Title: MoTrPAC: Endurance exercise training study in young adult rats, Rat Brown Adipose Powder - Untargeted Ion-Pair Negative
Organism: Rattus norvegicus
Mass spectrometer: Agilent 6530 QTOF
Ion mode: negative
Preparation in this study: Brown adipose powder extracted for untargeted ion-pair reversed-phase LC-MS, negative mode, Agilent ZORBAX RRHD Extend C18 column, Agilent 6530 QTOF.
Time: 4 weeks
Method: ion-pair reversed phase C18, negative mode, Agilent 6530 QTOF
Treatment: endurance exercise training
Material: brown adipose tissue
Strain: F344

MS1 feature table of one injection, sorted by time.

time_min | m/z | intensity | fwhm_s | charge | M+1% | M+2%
12.12 | 387.027 | 2.5e3 | 8 | - | - | -
12.14 | 381.011 | 6.1e3 | 14 | 1 | 26 | -
12.14 | 383.986 | 3.8e3 | 12 | - | - | -
12.15 | 858.131 | 9.8e3 | 6 | 1 | 30 | 16
12.15 | 299.007 | 6.0e3 | 12 | 1 | 9 | -
12.15 | 222.953 | 5.6e3 | 15 | - | - | -
12.15 | 463.020 | 4.3e3 | 67 | - | - | -
12.15 | 465.989 | 3.2e3 | 12 | - | - | -
12.15 | 770.199 | 2.9e3 | 6 | - | - | -
12.17 | 219.978 | 1.1e4 | 10 | - | - | -
12.17 | 559.821 | 3.6e3 | 11 | - | - | -
12.17 | 937.092 | 3.0e3 | 6 | - | - | -
12.17 | 729.776 | 2.8e3 | 13 | - | - | -
12.17 | 380.942 | 2.6e3 | 7 | - | - | -
12.17 | 499.000 | 2.3e3 | 7 | - | - | -
12.19 | 374.994 | 5.7e3 | 9 | 1 | 13 | -
12.19 | 377.968 | 4.0e3 | 8 | - | - | -
12.19 | 301.982 | 3.5e3 | 14 | - | - | -
12.19 | 456.999 | 2.7e3 | 5 | - | - | -
12.19 | 889.060 | 2.6e3 | 8 | 1 | 53 | -
12.19 | 474.843 | 2.5e3 | 10 | - | - | -
12.20 | 459.973 | 2.3e3 | 9 | - | - | -
12.22 | 644.797 | 3.3e3 | 13 | - | - | -
12.22 | 814.753 | 2.6e3 | 18 | - | - | -
12.24 | 395.883 | 7.0e3 | 21 | - | - | -
12.24 | 310.905 | 5.9e3 | 16 | - | - | -
12.24 | 565.838 | 5.6e3 | 31 | - | - | -
12.24 | 389.241 | 4.8e3 | 8 | 1 | 22 | -
12.24 | 984.708 | 2.6e3 | 20 | - | - | -
12.25 | 650.815 | 5.0e3 | 43 | - | - | -
12.27 | 480.860 | 4.8e3 | 21 | - | - | -
12.29 | 848.149 | 4.4e3 | 5 | 1 | 26 | -
12.30 | 820.770 | 4.3e3 | 53 | - | - | -
12.30 | 430.329 | 3.8e3 | 6 | - | - | -
12.30 | 427.355 | 2.7e3 | 6 | - | - | -
12.32 | 735.792 | 4.4e3 | 45 | - | - | -
12.34 | 905.746 | 4.2e3 | 40 | - | - | -
12.34 | 276.993 | 2.5e3 | 16 | - | - | -
12.35 | 210.150 | 7.2e3 | 6 | - | - | -
12.37 | 408.056 | 4.5e3 | 6 | - | - | -
12.37 | 990.724 | 3.1e3 | 14 | - | - | -
12.37 | 445.031 | 2.4e3 | 11 | - | - | -
12.45 | 748.152 | 2.6e3 | 6 | - | - | -
12.45 | 1009.101 | 2.5e3 | 6 | - | - | -
12.45 | 833.130 | 2.3e3 | 5 | - | - | -
12.47 | 414.261 | 1.1e4 | 6 | 1 | 22 | -
12.47 | 872.146 | 6.4e3 | 7 | 1 | 27 | 19
12.47 | 924.125 | 3.1e3 | 7 | 1 | 41 | -
12.47 | 499.009 | 2.9e3 | 15 | 1 | 37 | -
12.47 | 918.109 | 2.4e3 | 6 | - | - | -
12.47 | 1094.083 | 2.3e3 | 8 | - | - | -
12.49 | 405.228 | 3.8e3 | 4 | - | - | -
12.49 | 515.023 | 2.4e3 | 20 | - | - | -
12.50 | 559.037 | 2.8e3 | 8 | - | - | -
12.55 | 627.030 | 2.3e3 | 10 | - | - | -
12.57 | 467.006 | 2.9e3 | 8 | - | - | -
12.57 | 589.033 | 2.5e3 | 10 | - | - | -
12.62 | 477.030 | 2.7e3 | 7 | - | - | -
12.62 | 605.035 | 2.5e3 | 9 | - | - | -
12.62 | 441.013 | 2.4e3 | 19 | - | - | -
12.62 | 491.030 | 2.4e3 | 27 | - | - | -
12.64 | 514.284 | 7.2e3 | 10 | 1 | 32 | -
12.64 | 597.247 | 5.9e3 | 7 | 1 | 39 | -
12.64 | 760.479 | 4.6e3 | 5 | 1 | 48 | -
12.64 | 527.031 | 3.5e3 | 21 | 1 | 40 | -
12.64 | 599.260 | 2.9e3 | 9 | 1 | 32 | -
12.64 | 431.024 | 2.9e3 | 55 | - | - | -
12.64 | 510.254 | 2.7e3 | 6 | - | - | -
12.65 | 465.019 | 3.2e3 | 18 | - | - | -
12.65 | 682.223 | 2.9e3 | 7 | 1 | 37 | -
12.65 | 599.035 | 2.7e3 | 5 | - | - | -
12.65 | 567.031 | 2.6e3 | 20 | - | - | -
12.67 | 454.051 | 3.6e3 | 5 | - | - | -
12.67 | 483.024 | 3.0e3 | 19 | - | - | -
12.67 | 484.376 | 2.8e3 | 6 | - | - | -
12.67 | 569.035 | 2.5e3 | 16 | - | - | -
12.67 | 359.002 | 2.4e3 | 17 | - | - | -
12.69 | 577.033 | 3.9e3 | 24 | - | - | -
12.69 | 607.028 | 2.7e3 | 9 | - | - | -
12.69 | 1160.679 | 2.4e3 | 56 | - | - | -
12.70 | 545.026 | 4.5e3 | 27 | - | - | -
12.70 | 274.112 | 2.9e3 | 4 | - | - | -
12.70 | 619.032 | 2.3e3 | 9 | - | - | -
12.72 | 507.030 | 2.9e3 | 23 | - | - | -
12.72 | 525.282 | 2.3e3 | 7 | - | - | -
12.74 | 655.039 | 2.4e3 | 14 | - | - | -
12.74 | 441.017 | 2.3e3 | 15 | - | - | -
12.75 | 465.020 | 4.1e3 | 9 | - | - | -
12.75 | 501.027 | 3.4e3 | 16 | - | - | -
12.75 | 449.017 | 3.2e3 | 20 | 1 | 45 | -
12.75 | 1075.702 | 2.7e3 | 51 | - | - | -
12.75 | 633.041 | 2.5e3 | 25 | - | - | -
12.77 | 505.025 | 3.6e3 | 21 | - | - | -
12.77 | 571.033 | 3.0e3 | 25 | - | - | -
12.79 | 481.020 | 3.9e3 | 56 | - | - | -
12.79 | 373.011 | 2.4e3 | 52 | - | - | -
12.80 | 495.026 | 4.3e3 | 55 | - | - | -
12.80 | 617.040 | 2.6e3 | 12 | 1 | 39 | 91
12.80 | 419.020 | 2.5e3 | 27 | - | - | -
12.80 | 489.024 | 2.4e3 | 6 | - | - | -
12.82 | 593.029 | 2.9e3 | 21 | 1 | 55 | -
12.82 | 617.034 | 2.4e3 | 11 | 1 | 43 | 100
12.84 | 609.034 | 3.9e3 | 27 | - | - | -
12.84 | 435.015 | 3.0e3 | 19 | - | - | -
12.84 | 439.016 | 2.5e3 | 18 | - | - | -
12.85 | 886.163 | 4.8e3 | 7 | 1 | 37 | -
12.85 | 509.031 | 3.5e3 | 11 | - | - | -
12.85 | 541.034 | 3.1e3 | 27 | - | - | -
12.85 | 431.288 | 2.9e3 | 7 | - | - | -
12.87 | 507.024 | 3.5e3 | 26 | - | - | -
12.87 | 515.033 | 3.3e3 | 9 | - | - | -
12.87 | 425.339 | 2.4e3 | 7 | - | - | -
12.89 | 405.016 | 2.7e3 | 59 | - | - | -
12.89 | 491.025 | 2.6e3 | 6 | - | - | -
12.90 | 467.019 | 3.4e3 | 36 | - | - | -
12.90 | 451.026 | 3.0e3 | 10 | - | - | -
12.90 | 433.010 | 2.9e3 | 57 | - | - | -
12.90 | 439.013 | 2.7e3 | 15 | - | - | -
12.90 | 400.245 | 2.6e3 | 4 | - | - | -
12.92 | 641.040 | 3.1e3 | 23 | - | - | -
12.92 | 461.024 | 2.8e3 | 30 | - | - | -
12.92 | 671.046 | 2.7e3 | 9 | - | - | -
12.94 | 621.031 | 3.4e3 | 9 | - | - | -
12.95 | 423.010 | 4.0e3 | 55 | - | - | -
12.95 | 403.013 | 2.6e3 | 31 | - | - | -
12.95 | 401.008 | 2.4e3 | 15 | 3 | 117 | -
12.97 | 501.021 | 4.9e3 | 46 | - | - | -
12.97 | 477.024 | 3.3e3 | 36 | - | - | -
12.97 | 421.013 | 3.1e3 | 25 | - | - | -
12.97 | 381.004 | 3.0e3 | 40 | - | - | -
12.97 | 415.013 | 2.9e3 | 49 | - | - | -
12.99 | 531.022 | 4.6e3 | 61 | - | - | -
12.99 | 449.020 | 3.0e3 | 39 | - | - | -
13.00 | 469.024 | 5.8e3 | 42 | - | - | -
13.00 | 558.328 | 5.7e3 | 5 | - | - | -
13.00 | 357.004 | 2.6e3 | 25 | - | - | -
13.00 | 395.011 | 2.6e3 | 19 | - | - | -
13.00 | 731.042 | 2.5e3 | 16 | - | - | -
13.00 | 555.353 | 2.3e3 | 4 | - | - | -
13.00 | 938.141 | 2.3e3 | 6 | - | - | -
13.02 | 519.025 | 5.9e3 | 49 | 1 | 35 | -
13.02 | 545.031 | 4.7e3 | 21 | - | - | -
13.02 | 605.034 | 4.4e3 | 32 | 1 | 48 | -
13.02 | 428.276 | 3.9e3 | 6 | - | - | -
13.02 | 535.029 | 3.5e3 | 31 | - | - | -
13.02 | 451.016 | 3.0e3 | 10 | - | - | -
13.02 | 391.006 | 3.0e3 | 49 | - | - | -
13.02 | 701.043 | 2.8e3 | 16 | - | - | -
13.02 | 383.011 | 2.6e3 | 28 | - | - | -
13.02 | 839.046 | 2.4e3 | 14 | - | - | -
13.02 | 429.020 | 2.4e3 | 4 | - | - | -
13.04 | 563.027 | 5.6e3 | 54 | - | - | -
13.04 | 455.015 | 5.0e3 | 51 | - | - | -
13.04 | 577.036 | 4.4e3 | 13 | - | - | -
13.04 | 497.025 | 4.2e3 | 26 | - | - | -
13.04 | 441.007 | 4.1e3 | 13 | - | - | -
13.04 | 467.014 | 3.9e3 | 38 | 1 | 41 | -
13.04 | 509.025 | 3.7e3 | 13 | - | - | -
13.04 | 705.042 | 2.9e3 | 17 | - | - | -
13.04 | 409.007 | 2.6e3 | 39 | - | - | -
13.04 | 407.005 | 2.5e3 | 31 | - | - | -
13.04 | 787.041 | 2.3e3 | 14 | - | - | -
13.05 | 551.031 | 5.9e3 | 32 | 1 | 32 | 55
13.05 | 513.025 | 4.5e3 | 61 | 1 | 52 | -
13.05 | 541.025 | 4.4e3 | 23 | - | - | -
13.05 | 499.019 | 4.3e3 | 59 | - | - | -
13.05 | 437.021 | 3.5e3 | 47 | - | - | -
13.05 | 571.038 | 3.5e3 | 8 | - | - | -
13.05 | 369.000 | 2.4e3 | 24 | - | - | -
13.07 | 609.036 | 4.6e3 | 31 | 1 | 61 | -
13.07 | 465.015 | 4.5e3 | 28 | - | - | -
13.07 | 543.028 | 4.1e3 | 57 | - | - | -
13.07 | 525.027 | 3.7e3 | 26 | - | - | -
13.07 | 767.036 | 2.7e3 | 20 | - | - | -
13.07 | 413.009 | 2.6e3 | 42 | - | - | -
13.07 | 425.010 | 2.4e3 | 7 | - | - | -
13.09 | 505.015 | 6.1e3 | 41 | - | - | -
13.09 | 533.029 | 4.6e3 | 45 | - | - | -
13.09 | 527.031 | 4.5e3 | 29 | - | - | -
13.09 | 559.034 | 4.3e3 | 46 | - | - | -
13.09 | 503.015 | 4.1e3 | 43 | - | - | -
13.09 | 639.040 | 3.9e3 | 9 | 1 | 52 | -
13.09 | 539.030 | 3.4e3 | 24 | - | - | -
13.09 | 725.038 | 3.3e3 | 16 | - | - | -
13.09 | 343.260 | 2.9e3 | 10 | - | - | -
13.09 | 570.029 | 2.6e3 | 29 | - | - | -
13.09 | 431.016 | 2.3e3 | 15 | - | - | -
13.09 | 542.332 | 2.3e3 | 4 | - | - | -
13.10 | 143.108 | 5.5e3 | 5 | - | - | -
13.10 | 401.004 | 3.7e3 | 17 | 3 | 91 | -
13.10 | 445.011 | 3.1e3 | 42 | - | - | -
13.10 | 614.034 | 2.9e3 | 11 | - | - | -
13.10 | 865.045 | 2.4e3 | 13 | - | - | -
13.10 | 332.182 | 2.4e3 | 4 | - | - | -
13.12 | 385.271 | 6.2e3 | 5 | - | - | -
13.12 | 607.035 | 4.6e3 | 30 | 1 | 46 | -
13.12 | 571.031 | 3.8e3 | 28 | - | - | -
13.12 | 471.015 | 3.6e3 | 25 | - | - | -
13.12 | 453.012 | 3.4e3 | 52 | - | - | -
13.12 | 606.030 | 2.8e3 | 11 | - | - | -
13.14 | 251.096 | 7.8e3 | 4 | - | - | -
13.14 | 473.011 | 5.0e3 | 42 | - | - | -
13.14 | 591.032 | 4.5e3 | 55 | - | - | -
13.14 | 557.032 | 4.5e3 | 55 | - | - | -
13.14 | 635.039 | 4.0e3 | 25 | - | - | -
13.14 | 459.009 | 3.2e3 | 44 | - | - | -
13.14 | 439.007 | 3.1e3 | 21 | - | - | -
13.14 | 578.036 | 2.5e3 | 35 | - | - | -
13.14 | 883.042 | 2.4e3 | 20 | - | - | -
13.15 | 487.020 | 6.2e3 | 43 | 1 | 23 | -
13.15 | 565.031 | 4.9e3 | 42 | - | - | -
13.15 | 517.020 | 4.7e3 | 44 | - | - | -
13.15 | 483.020 | 4.3e3 | 22 | 1 | 41 | 83
13.15 | 491.012 | 3.9e3 | 7 | - | - | -
13.15 | 417.009 | 3.1e3 | 22 | - | - | -
13.15 | 847.040 | 3.0e3 | 14 | - | - | -
13.15 | 833.035 | 2.6e3 | 9 | - | - | -
13.15 | 562.029 | 2.6e3 | 17 | - | - | -
13.15 | 399.001 | 2.4e3 | 14 | - | - | -
13.17 | 555.020 | 5.4e3 | 47 | - | - | -
13.17 | 545.024 | 4.1e3 | 4 | 1 | 50 | -
13.17 | 807.034 | 3.3e3 | 9 | - | - | -
13.17 | 461.017 | 2.9e3 | 24 | - | - | -
13.17 | 356.998 | 2.6e3 | 26 | - | - | -
13.17 | 408.998 | 2.4e3 | 21 | - | - | -
13.19 | 378.154 | 5.5e3 | 5 | - | - | -
13.19 | 641.031 | 4.6e3 | 35 | - | - | -
13.19 | 567.023 | 4.4e3 | 43 | - | - | -
13.19 | 497.019 | 4.3e3 | 37 | - | - | -
13.19 | 693.028 | 3.9e3 | 7 | - | - | -
13.19 | 749.048 | 3.8e3 | 22 | - | - | -
13.19 | 375.179 | 3.4e3 | 4 | - | - | -
13.19 | 421.006 | 3.0e3 | 15 | - | - | -
13.19 | 825.043 | 2.6e3 | 17 | - | - | -
13.19 | 576.032 | 2.5e3 | 34 | - | - | -
13.19 | 560.036 | 2.3e3 | 44 | - | - | -
13.20 | 529.024 | 4.3e3 | 22 | 1 | 41 | -
13.20 | 707.034 | 3.7e3 | 21 | - | - | -
13.20 | 363.005 | 2.7e3 | 15 | - | - | -
13.20 | 620.042 | 2.4e3 | 20 | - | - | -
13.20 | 512.016 | 2.3e3 | 9 | - | - | -
13.22 | 553.024 | 4.3e3 | 30 | - | - | -
13.22 | 527.017 | 3.8e3 | 26 | - | - | -
13.24 | 579.028 | 5.3e3 | 63 | 1 | 55 | 99
13.24 | 523.013 | 4.7e3 | 49 | - | - | -
13.24 | 535.017 | 4.5e3 | 39 | - | - | -
13.24 | 685.043 | 3.8e3 | 25 | - | - | -
13.24 | 477.017 | 3.5e3 | 22 | - | - | -
13.24 | 630.042 | 2.8e3 | 12 | - | - | -
13.24 | 550.020 | 2.7e3 | 38 | - | - | -
13.25 | 649.031 | 4.7e3 | 24 | - | - | -
13.25 | 549.022 | 4.5e3 | 49 | - | - | -
13.25 | 575.029 | 4.3e3 | 54 | - | - | -
13.25 | 621.037 | 4.2e3 | 40 | - | - | -
13.25 | 655.042 | 3.9e3 | 29 | - | - | -
13.25 | 775.031 | 3.1e3 | 7 | - | - | -
13.25 | 419.004 | 2.9e3 | 16 | - | - | -
13.25 | 853.041 | 2.8e3 | 18 | - | - | -
13.25 | 608.032 | 2.7e3 | 6 | - | - | -
13.25 | 710.039 | 2.3e3 | 7 | - | - | -
13.27 | 537.021 | 5.8e3 | 46 | - | - | -
13.27 | 561.029 | 5.3e3 | 62 | - | - | -
13.27 | 777.041 | 5.2e3 | 51 | - | - | -
13.27 | 627.032 | 5.0e3 | 51 | - | - | -
13.27 | 515.025 | 4.6e3 | 46 | - | - | -
13.27 | 751.043 | 4.1e3 | 14 | 1 | 49 | -
13.27 | 463.010 | 3.4e3 | 28 | - | - | -
13.27 | 859.044 | 3.1e3 | 16 | - | - | -
13.27 | 642.043 | 3.0e3 | 33 | - | - | -
13.27 | 435.011 | 2.9e3 | 16 | - | - | -
13.27 | 877.056 | 2.6e3 | 52 | - | - | -
13.27 | 564.026 | 2.5e3 | 47 | - | - | -
13.29 | 583.027 | 6.0e3 | 56 | 1 | 39 | -
13.29 | 597.033 | 4.8e3 | 32 | - | - | -
13.29 | 589.036 | 4.4e3 | 52 | - | - | -
13.29 | 603.035 | 4.4e3 | 39 | - | - | -
13.29 | 491.006 | 3.5e3 | 28 | - | - | -
13.29 | 457.012 | 3.4e3 | 27 | - | - | -
13.29 | 441.006 | 3.3e3 | 28 | - | - | -
13.29 | 443.010 | 2.8e3 | 24 | - | - | -
13.29 | 873.052 | 2.7e3 | 41 | - | - | -
13.29 | 554.026 | 2.4e3 | 26 | - | - | -
13.30 | 936.176 | 6.2e3 | 7 | - | - | -
13.30 | 936.233 | 5.8e3 | 6 | - | - | -
13.30 | 611.029 | 5.6e3 | 56 | - | - | -
13.30 | 607.029 | 4.7e3 | 21 | - | - | -
13.30 | 705.039 | 4.3e3 | 21 | - | - | -
13.30 | 635.034 | 4.2e3 | 9 | 1 | 60 | -
13.30 | 829.049 | 3.5e3 | 44 | - | - | -
13.30 | 596.035 | 3.0e3 | 30 | - | - | -
13.30 | 618.031 | 2.5e3 | 39 | - | - | -
13.30 | 883.062 | 2.3e3 | 39 | - | - | -
13.30 | 730.041 | 2.3e3 | 14 | - | - | -
13.32 | 629.031 | 5.8e3 | 54 | - | - | -
13.32 | 551.025 | 5.4e3 | 20 | - | - | -
13.32 | 703.039 | 4.2e3 | 27 | - | - | -
13.32 | 823.049 | 4.0e3 | 45 | - | - | -
13.32 | 529.015 | 3.8e3 | 30 | 1 | 53 | -
13.32 | 843.053 | 3.5e3 | 50 | - | - | -
13.32 | 672.046 | 3.0e3 | 42 | - | - | -
13.32 | 881.059 | 2.7e3 | 53 | - | - | -
13.32 | 449.010 | 2.5e3 | 12 | - | - | -
13.32 | 584.029 | 2.3e3 | 43 | - | - | -
13.34 | 577.024 | 5.1e3 | 45 | - | - | -
13.34 | 597.024 | 5.1e3 | 34 | - | - | -
13.34 | 735.037 | 4.5e3 | 24 | - | - | -
13.34 | 837.050 | 4.0e3 | 44 | - | - | -
13.34 | 590.033 | 2.5e3 | 43 | - | - | -
13.34 | 688.049 | 2.5e3 | 12 | - | - | -
13.34 | 514.023 | 2.4e3 | 23 | - | - | -
13.35 | 601.028 | 6.5e3 | 50 | - | - | -
13.35 | 817.049 | 4.6e3 | 47 | - | - | -
13.35 | 653.037 | 4.2e3 | 21 | - | - | -
13.35 | 541.018 | 3.5e3 | 12 | - | - | -
13.35 | 624.037 | 2.7e3 | 28 | - | - | -
13.37 | 615.028 | 5.3e3 | 57 | - | - | -
13.37 | 831.047 | 3.6e3 | 27 | - | - | -
13.37 | 489.015 | 3.5e3 | 40 | - | - | -
13.37 | 471.011 | 3.3e3 | 31 | - | - | -
13.37 | 652.031 | 3.3e3 | 10 | - | - | -
13.37 | 855.050 | 3.1e3 | 29 | - | - | -
13.37 | 662.041 | 2.9e3 | 24 | - | - | -
13.37 | 861.058 | 2.9e3 | 47 | - | - | -
13.37 | 594.033 | 2.7e3 | 49 | - | - | -
13.37 | 660.035 | 2.7e3 | 8 | - | - | -
13.37 | 604.027 | 2.5e3 | 8 | - | - | -
13.37 | 762.046 | 2.4e3 | 6 | - | - | -
13.38 | 643.032 | 5.8e3 | 56 | - | - | -
13.38 | 595.030 | 5.5e3 | 37 | - | - | -
13.38 | 783.048 | 4.8e3 | 29 | - | - | -
13.38 | 809.046 | 4.2e3 | 45 | - | - | -
13.38 | 614.029 | 4.2e3 | 43 | - | - | -
13.38 | 801.047 | 4.2e3 | 48 | - | - | -
13.38 | 557.022 | 3.6e3 | 18 | - | - | -
13.38 | 525.017 | 3.5e3 | 16 | - | - | -
13.38 | 628.038 | 3.1e3 | 14 | - | - | -
13.38 | 626.037 | 3.0e3 | 41 | - | - | -
13.38 | 622.035 | 2.8e3 | 17 | - | - | -
13.38 | 778.039 | 2.3e3 | 21 | - | - | -
13.38 | 401.003 | 2.3e3 | 16 | - | - | -
13.40 | 569.025 | 5.9e3 | 49 | - | - | -
13.40 | 677.034 | 5.6e3 | 37 | - | - | -
13.40 | 655.023 | 5.3e3 | 43 | - | - | -
13.40 | 785.047 | 5.2e3 | 43 | - | - | -
13.40 | 547.021 | 5.0e3 | 32 | - | - | -
13.40 | 667.031 | 4.9e3 | 62 | - | - | -
13.40 | 639.036 | 4.8e3 | 20 | 1 | 67 | -
13.40 | 589.024 | 4.3e3 | 32 | - | - | -
13.40 | 869.060 | 3.3e3 | 56 | - | - | -
13.40 | 726.043 | 2.9e3 | 27 | - | - | -
13.40 | 891.055 | 2.5e3 | 38 | - | - | -
13.42 | 619.025 | 6.7e3 | 49 | - | - | -
13.42 | 687.038 | 5.2e3 | 27 | - | - | -
13.42 | 593.025 | 4.4e3 | 22 | - | - | -
13.42 | 827.046 | 3.7e3 | 38 | - | - | -
13.42 | 495.015 | 3.6e3 | 15 | - | - | -
13.42 | 509.008 | 3.4e3 | 25 | - | - | -
13.42 | 598.032 | 3.2e3 | 43 | - | - | -
13.42 | 740.040 | 3.1e3 | 19 | - | - | -
13.42 | 728.039 | 3.0e3 | 21 | - | - | -
13.42 | 425.006 | 2.5e3 | 13 | - | - | -
13.42 | 885.060 | 2.4e3 | 33 | - | - | -
13.42 | 574.027 | 2.3e3 | 23 | - | - | -
13.43 | 665.033 | 5.9e3 | 41 | - | - | -
13.43 | 659.032 | 5.9e3 | 58 | - | - | -
13.43 | 735.043 | 5.1e3 | 41 | - | - | -
13.43 | 549.018 | 4.6e3 | 18 | - | - | -
13.43 | 815.050 | 4.2e3 | 51 | - | - | -
13.43 | 722.045 | 3.3e3 | 15 | - | - | -
13.43 | 596.028 | 3.3e3 | 10 | - | - | -
13.43 | 851.049 | 3.3e3 | 25 | - | - | -
13.43 | 495.008 | 3.1e3 | 23 | - | - | -
13.43 | 513.012 | 2.9e3 | 7 | - | - | -
13.43 | 457.004 | 2.9e3 | 22 | - | - | -
13.45 | 684.239 | 9.0e3 | 5 | 1 | 28 | -
13.45 | 769.216 | 7.2e3 | 5 | 1 | 32 | -
13.45 | 854.193 | 6.4e3 | 5 | - | - | -
13.45 | 587.023 | 6.3e3 | 60 | 1 | 38 | -
13.45 | 633.034 | 6.1e3 | 33 | 1 | 53 | 78
13.45 | 599.024 | 5.7e3 | 53 | 1 | 49 | -
13.45 | 765.043 | 5.6e3 | 41 | - | - | -
13.45 | 613.026 | 5.5e3 | 63 | - | - | -
13.45 | 458.240 | 5.0e3 | 5 | - | - | -
13.45 | 657.035 | 4.9e3 | 48 | - | - | -
13.45 | 803.046 | 4.9e3 | 49 | - | - | -
13.45 | 671.034 | 4.8e3 | 47 | - | - | -
13.45 | 939.168 | 3.9e3 | 5 | - | - | -
13.45 | 630.032 | 3.7e3 | 50 | - | - | -
13.45 | 1024.150 | 3.7e3 | 5 | - | - | -
13.45 | 616.038 | 3.4e3 | 33 | - | - | -
13.45 | 528.066 | 3.4e3 | 5 | - | - | -
13.45 | 507.017 | 3.3e3 | 18 | - | - | -
13.45 | 449.150 | 3.3e3 | 4 | - | - | -
13.45 | 1109.125 | 3.1e3 | 5 | - | - | -
13.45 | 853.056 | 3.0e3 | 34 | - | - | -
13.45 | 640.033 | 3.0e3 | 12 | - | - | -
13.45 | 608.035 | 3.0e3 | 16 | - | - | -
13.45 | 867.056 | 2.9e3 | 51 | - | - | -
13.45 | 477.013 | 2.9e3 | 9 | - | - | -
13.45 | 606.025 | 2.6e3 | 30 | - | - | -
